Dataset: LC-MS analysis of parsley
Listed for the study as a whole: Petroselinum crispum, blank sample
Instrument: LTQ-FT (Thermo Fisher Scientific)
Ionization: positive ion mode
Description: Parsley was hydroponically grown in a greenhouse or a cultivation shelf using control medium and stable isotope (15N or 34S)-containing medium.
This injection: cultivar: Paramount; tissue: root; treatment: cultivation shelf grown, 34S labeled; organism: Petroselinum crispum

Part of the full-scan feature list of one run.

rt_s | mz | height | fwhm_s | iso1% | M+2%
6053 | 393.244 | 3.1e5 | 12 | 24 | 2
6053 | 498.324 | 3.0e5 | 16 | 29 | 2
6053 | 950.586 | 1.9e5 | 9 | 60 | 7
6053 | 537.336 | 1.6e5 | 19 | 30 | 3
6053 | 512.340 | 1.5e5 | 16 | 28 | 1
6065 | 610.187 | 2.4e5 | 64 | 50 | 29
6072 | 538.391 | 3.6e5 | 17 | 33 | 3
6072 | 503.354 | 1.6e5 | 17 | 30 | 3
6086 | 666.607 | 3.8e5 | 93 | 53 | 5
6086 | 643.591 | 2.4e5 | 90 | 47 | 4
6093 | 336.327 | 1.2e5 | 17 | 14 | 1
6110 | 810.421 | 3.0e5 | 17 | 43 | 4
6125 | 653.576 | 1.4e5 | 134 | 45 | 3
6150 | 607.258 | 3.3e5 | 12 | 36 | 3
6173 | 871.580 | 2.2e5 | 174 | 57 | -
6188 | 538.392 | 1.7e5 | 10 | 32 | 2
6244 | 424.322 | 8.3e5 | 17 | 29 | 3
6244 | 375.269 | 5.8e5 | 15 | 27 | 2
6244 | 431.236 | 3.8e5 | 15 | 27 | 4
6244 | 410.307 | 3.2e5 | 17 | 27 | 2
6244 | 438.338 | 3.1e5 | 17 | 28 | 2
6244 | 415.262 | 2.1e5 | 17 | 30 | 2
6244 | 807.539 | 2.1e5 | 12 | 53 | 9
6249 | 589.413 | 2.0e5 | 17 | 36 | 4
6249 | 536.376 | 1.7e5 | 15 | 32 | 3
6249 | 505.334 | 1.4e5 | 15 | 31 | 2
6252 | 609.274 | 1.7e5 | 15 | 32 | 3
6254 | 423.291 | 2.6e5 | 15 | 17 | 1
